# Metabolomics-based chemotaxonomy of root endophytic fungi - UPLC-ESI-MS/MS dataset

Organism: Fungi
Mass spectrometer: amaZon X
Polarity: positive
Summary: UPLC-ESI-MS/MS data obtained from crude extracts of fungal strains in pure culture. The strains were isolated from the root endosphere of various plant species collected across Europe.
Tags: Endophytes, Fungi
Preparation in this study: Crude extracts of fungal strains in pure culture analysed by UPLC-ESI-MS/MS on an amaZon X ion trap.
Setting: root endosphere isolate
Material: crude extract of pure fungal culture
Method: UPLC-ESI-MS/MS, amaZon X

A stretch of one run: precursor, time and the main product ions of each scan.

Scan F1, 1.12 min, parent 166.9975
109.020 (18), 119.022 (20), 122.955 (77), 124.895 (16), 125.097 (84), 133.145 (17), 134.959 (33), 147.087 (100), 147.959 (62), 148.949 (4)

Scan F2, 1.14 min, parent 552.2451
209.933 (1), 239.915 (3), 298.276 (1), 310.151 (1), 344.011 (4), 358.048 (2), 381.776 (1), 384.979 (2), 385.984 (71), 386.970 (100), 387.975 (33), 388.979 (5), 405.100 (2), 406.761 (1), 445.113 (1), 445.513 (2), 477.150 (3), 478.191 (2), 479.101 (2), 489.029 (2), 490.106 (1), 515.188 (3), 517.113 (1), 527.382 (2), 532.856 (1), 533.209 (5), 533.404 (1), 535.940 (1)

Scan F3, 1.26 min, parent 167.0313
109.114 (47), 111.085 (29), 121.047 (19), 122.055 (100), 123.103 (87), 123.928 (59), 125.029 (77), 135.050 (48), 137.066 (45), 147.084 (60), 149.897 (58)

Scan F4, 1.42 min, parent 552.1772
191.960 (25), 334.951 (27), 342.865 (24), 385.986 (52), 386.981 (52), 425.897 (30), 446.003 (30), 447.084 (25), 477.304 (25), 477.820 (50), 478.157 (52), 487.881 (33), 488.134 (38), 489.028 (39), 489.521 (25), 489.915 (26), 491.992 (26), 503.400 (26), 505.243 (31), 505.937 (27), 507.431 (26), 507.976 (60), 520.334 (25), 523.859 (24), 534.226 (100), 535.781 (25), 535.974 (40), 537.903 (33)

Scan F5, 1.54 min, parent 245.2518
118.053 (13), 120.069 (100), 125.053 (7), 130.053 (8), 131.077 (10), 141.103 (4), 143.084 (7), 144.077 (5), 155.053 (14), 157.084 (4), 172.153 (12), 175.100 (13), 179.867 (8), 185.006 (11), 189.990 (4), 195.866 (5), 197.113 (19), 199.939 (12), 205.834 (9), 207.002 (9), 210.929 (13), 215.022 (5), 217.062 (39), 225.019 (30), 226.028 (15), 226.165 (6), 227.069 (11), 228.002 (12)

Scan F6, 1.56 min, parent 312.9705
101.083 (15), 109.121 (20), 112.981 (17), 123.125 (31), 133.076 (19), 145.018 (26), 152.018 (14), 153.029 (15), 182.053 (19), 185.022 (21), 194.053 (15), 206.995 (19), 221.990 (15), 239.065 (28), 251.049 (16), 251.910 (15), 257.184 (40), 266.916 (100), 267.933 (18), 276.847 (14), 277.133 (14), 293.163 (46), 294.031 (33), 294.997 (35), 295.181 (14), 296.164 (29), 300.945 (19), 306.050 (16)

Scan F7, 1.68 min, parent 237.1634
131.051 (28), 139.077 (10), 149.064 (14), 157.118 (13), 159.147 (44), 160.073 (13), 165.019 (42), 173.022 (33), 174.989 (8), 177.025 (63), 179.077 (16), 185.113 (17), 186.022 (7), 188.998 (18), 189.152 (13), 189.898 (7), 191.057 (20), 195.031 (100), 201.188 (15), 203.092 (20), 206.065 (9), 206.985 (56), 213.865 (9), 217.084 (35), 218.098 (40), 219.038 (35), 219.232 (9), 219.959 (9)

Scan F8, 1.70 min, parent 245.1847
109.135 (8), 120.066 (100), 122.053 (7), 125.117 (6), 147.022 (11), 152.988 (13), 161.177 (6), 167.019 (47), 170.113 (6), 173.209 (6), 183.210 (6), 185.055 (31), 185.847 (11), 186.167 (35), 187.147 (13), 188.988 (12), 196.084 (11), 199.024 (21), 201.904 (8), 207.040 (9), 214.897 (13), 217.096 (60), 219.242 (23), 221.873 (6), 225.000 (28), 225.918 (21), 226.137 (15), 227.040 (39)

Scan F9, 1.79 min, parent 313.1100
109.092 (89), 113.072 (36), 131.037 (36), 133.074 (48), 137.007 (29), 145.073 (82), 163.026 (29), 191.154 (35), 194.081 (29), 206.970 (54), 227.861 (68), 252.971 (54), 254.147 (34), 255.046 (42), 257.239 (75), 265.050 (60), 266.733 (41), 267.093 (43), 269.151 (29), 272.834 (40), 278.967 (38), 282.013 (47), 285.060 (53), 292.959 (57), 293.267 (49), 294.115 (57), 295.079 (100), 296.025 (44)

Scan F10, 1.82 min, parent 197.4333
123.105 (6), 124.157 (19), 133.026 (11), 134.021 (3), 135.137 (21), 137.051 (5), 137.986 (1), 151.114 (5), 152.052 (2), 153.107 (18), 156.833 (3), 169.052 (3), 172.803 (9), 175.968 (4), 177.024 (38), 179.062 (100), 180.142 (10), 195.771 (3)

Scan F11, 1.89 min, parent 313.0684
109.065 (57), 112.998 (29), 121.107 (29), 123.093 (55), 133.052 (37), 137.039 (60), 145.100 (43), 150.960 (27), 172.154 (48), 173.086 (47), 180.880 (53), 189.106 (31), 199.004 (63), 228.042 (57), 239.242 (34), 247.148 (31), 254.054 (50), 257.178 (100), 267.009 (34), 269.093 (33), 275.084 (33), 293.168 (93), 293.971 (91), 294.849 (69), 295.124 (34), 295.917 (34), 296.193 (28), 299.741 (30)

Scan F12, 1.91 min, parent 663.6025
488.830 (5), 495.200 (17), 496.266 (16), 497.183 (5), 548.273 (3), 551.263 (90), 551.886 (5), 552.251 (30), 553.078 (4), 553.359 (5), 578.678 (3), 598.895 (3), 599.813 (4), 600.625 (5), 607.302 (100), 607.522 (5), 608.324 (23), 609.303 (3), 612.868 (4), 616.113 (3), 617.037 (3), 625.905 (3), 626.201 (4), 628.817 (3), 632.551 (3), 641.250 (3), 645.031 (3), 645.304 (3)

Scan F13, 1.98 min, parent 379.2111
114.053 (30), 140.990 (30), 195.011 (100), 199.068 (23), 237.084 (22), 239.054 (19), 246.208 (34), 251.161 (30), 252.136 (24), 253.109 (81), 282.174 (26), 291.226 (21), 294.209 (26), 309.263 (44), 332.009 (34), 334.070 (43), 334.341 (22), 335.039 (44), 336.978 (32), 338.016 (19), 342.398 (20), 342.866 (22), 346.072 (18), 349.092 (25), 361.042 (58), 361.999 (42), 362.141 (19), 369.283 (20)

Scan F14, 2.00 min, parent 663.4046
416.991 (3), 495.234 (35), 496.063 (8), 496.292 (8), 497.376 (3), 551.267 (71), 551.431 (8), 552.248 (39), 552.482 (3), 559.181 (4), 566.209 (6), 570.843 (3), 599.009 (10), 601.022 (4), 607.333 (100), 607.599 (6), 608.237 (29), 608.467 (6), 616.044 (2), 616.930 (3), 619.277 (4), 622.522 (3), 626.840 (3), 633.495 (3), 638.741 (4), 643.944 (6), 644.151 (3), 660.647 (3)

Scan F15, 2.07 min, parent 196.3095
121.032 (19), 133.013 (34), 133.955 (3), 134.996 (34), 147.990 (5), 148.959 (13), 150.142 (9), 150.927 (5), 152.927 (37), 158.843 (18), 166.022 (7), 175.990 (48), 177.060 (31), 179.056 (100), 183.084 (11), 193.113 (5)

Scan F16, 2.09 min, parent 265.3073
109.097 (3), 113.099 (13), 114.100 (64), 115.140 (4), 121.105 (2), 131.118 (46), 151.106 (2), 163.065 (1), 167.046 (1), 177.977 (1), 205.105 (50), 206.030 (100), 207.016 (10), 219.082 (2), 220.274 (2), 223.078 (37), 224.137 (3), 225.008 (2), 228.981 (4), 245.175 (16), 245.987 (7), 247.061 (32), 247.204 (4), 247.807 (2), 247.994 (2), 248.282 (1), 253.003 (1), 262.710 (1)

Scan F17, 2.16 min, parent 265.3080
113.116 (21), 114.096 (82), 115.136 (2), 119.076 (2), 131.086 (51), 134.161 (1), 168.094 (2), 172.178 (1), 175.102 (1), 189.080 (1), 191.096 (2), 204.031 (1), 205.087 (44), 206.086 (100), 207.060 (11), 211.022 (2), 217.080 (1), 220.003 (3), 223.096 (41), 223.981 (4), 235.007 (2), 241.003 (2), 245.121 (7), 246.031 (4), 246.227 (2), 246.741 (2), 247.124 (23), 248.067 (2)

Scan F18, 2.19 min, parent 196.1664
122.084 (20), 122.927 (11), 125.991 (17), 132.989 (6), 135.022 (6), 146.990 (12), 150.927 (8), 152.069 (20), 153.053 (11), 161.201 (9), 166.116 (40), 166.865 (5), 173.833 (5), 176.053 (10), 176.927 (100), 177.165 (12), 179.049 (53)

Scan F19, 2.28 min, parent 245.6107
109.022 (5), 118.959 (3), 120.065 (100), 132.959 (6), 140.911 (3), 155.042 (5), 156.116 (3), 161.158 (5), 163.074 (3), 167.135 (10), 168.115 (3), 172.046 (10), 173.158 (10), 174.902 (4), 175.093 (3), 184.087 (4), 185.059 (32), 198.048 (14), 199.117 (4), 201.035 (7), 203.023 (11), 215.959 (5), 216.861 (7), 217.090 (46), 226.085 (20), 226.882 (12), 227.069 (9), 228.032 (8)

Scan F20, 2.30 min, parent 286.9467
130.022 (15), 139.068 (15), 149.068 (43), 165.085 (32), 168.209 (17), 184.084 (18), 189.137 (28), 193.237 (26), 205.063 (31), 209.072 (18), 213.068 (18), 219.185 (19), 224.977 (16), 227.149 (16), 231.097 (14), 234.774 (17), 244.167 (14), 253.084 (14), 254.150 (30), 255.153 (41), 262.941 (41), 267.036 (100), 268.048 (91), 268.223 (26), 268.966 (53), 269.149 (27), 270.057 (35), 273.202 (18)

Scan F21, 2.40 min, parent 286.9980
103.102 (27), 118.107 (19), 135.031 (24), 145.111 (33), 165.033 (53), 173.132 (48), 181.074 (23), 183.130 (38), 195.020 (24), 198.084 (19), 204.992 (31), 213.130 (32), 213.960 (27), 228.934 (20), 232.020 (21), 237.116 (33), 240.870 (20), 241.088 (27), 243.066 (26), 248.957 (28), 252.969 (34), 255.103 (20), 258.990 (19), 267.151 (100), 267.990 (57), 268.818 (27), 269.058 (47), 275.999 (47)

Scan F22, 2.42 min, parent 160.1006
114.933 (47), 115.024 (12), 115.986 (3), 117.084 (15), 130.080 (13), 131.955 (33), 132.989 (5), 139.923 (13), 141.042 (26), 141.947 (100), 142.895 (4), 149.928 (19)

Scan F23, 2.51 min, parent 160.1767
100.050 (22), 115.079 (100), 116.080 (44), 132.053 (5), 140.875 (23), 141.110 (25), 141.937 (73), 154.896 (7)

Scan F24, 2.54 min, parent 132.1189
111.959 (61), 113.866 (100)

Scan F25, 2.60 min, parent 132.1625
101.947 (6), 111.085 (78), 113.053 (100), 113.862 (8)

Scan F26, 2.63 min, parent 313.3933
109.044 (36), 137.096 (46), 146.024 (21), 150.084 (18), 151.158 (25), 160.990 (20), 163.039 (31), 164.991 (39), 171.002 (15), 177.003 (51), 178.027 (18), 187.975 (28), 199.233 (19), 207.079 (29), 220.053 (20), 227.985 (21), 235.981 (17), 256.781 (30), 258.066 (31), 267.097 (31), 268.856 (42), 269.245 (21), 270.241 (34), 277.182 (16), 294.085 (29), 295.099 (100), 296.161 (92), 297.086 (18)

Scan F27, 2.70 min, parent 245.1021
105.043 (9), 115.098 (11), 120.055 (65), 135.990 (9), 142.866 (9), 149.119 (18), 152.990 (8), 155.077 (12), 159.040 (32), 161.084 (9), 167.053 (21), 168.107 (8), 172.005 (8), 173.084 (8), 183.096 (24), 186.084 (36), 189.167 (9), 199.173 (10), 200.094 (31), 202.084 (8), 202.928 (15), 215.069 (67), 216.080 (19), 217.094 (100), 224.919 (15), 225.989 (14), 226.980 (41), 227.742 (8)

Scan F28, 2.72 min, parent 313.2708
103.047 (24), 111.112 (19), 113.019 (30), 115.116 (22), 133.102 (45), 137.102 (19), 145.072 (100), 161.979 (29), 163.036 (31), 171.013 (41), 176.969 (35), 178.022 (21), 189.117 (19), 207.121 (21), 221.178 (21), 224.990 (28), 239.176 (21), 251.948 (18), 253.980 (18), 257.161 (77), 266.054 (26), 268.073 (18), 269.118 (23), 293.072 (20), 294.046 (60), 295.080 (42), 296.045 (65), 307.868 (19)

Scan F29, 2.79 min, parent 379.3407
135.964 (58), 149.053 (26), 171.094 (40), 206.959 (26), 215.073 (32), 251.133 (29), 253.144 (56), 256.116 (27), 267.084 (27), 268.106 (75), 273.053 (36), 274.178 (28), 308.168 (36), 316.085 (29), 322.394 (28), 325.772 (26), 331.995 (30), 334.041 (54), 334.935 (51), 337.258 (33), 337.950 (52), 343.970 (27), 360.058 (26), 361.088 (39), 362.093 (100), 363.116 (35), 376.772 (42), 379.340 (26)

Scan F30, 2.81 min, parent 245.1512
115.147 (6), 120.061 (100), 130.999 (16), 144.021 (8), 144.990 (9), 159.019 (17), 161.072 (9), 162.991 (7), 167.084 (7), 170.053 (8), 180.115 (12), 184.147 (7), 186.237 (24), 188.928 (9), 189.990 (14), 190.897 (6), 195.022 (8), 199.973 (8), 208.079 (18), 212.147 (7), 214.879 (28), 215.093 (31), 217.001 (71), 218.178 (8), 225.045 (26), 226.259 (28), 226.948 (15), 227.183 (12)
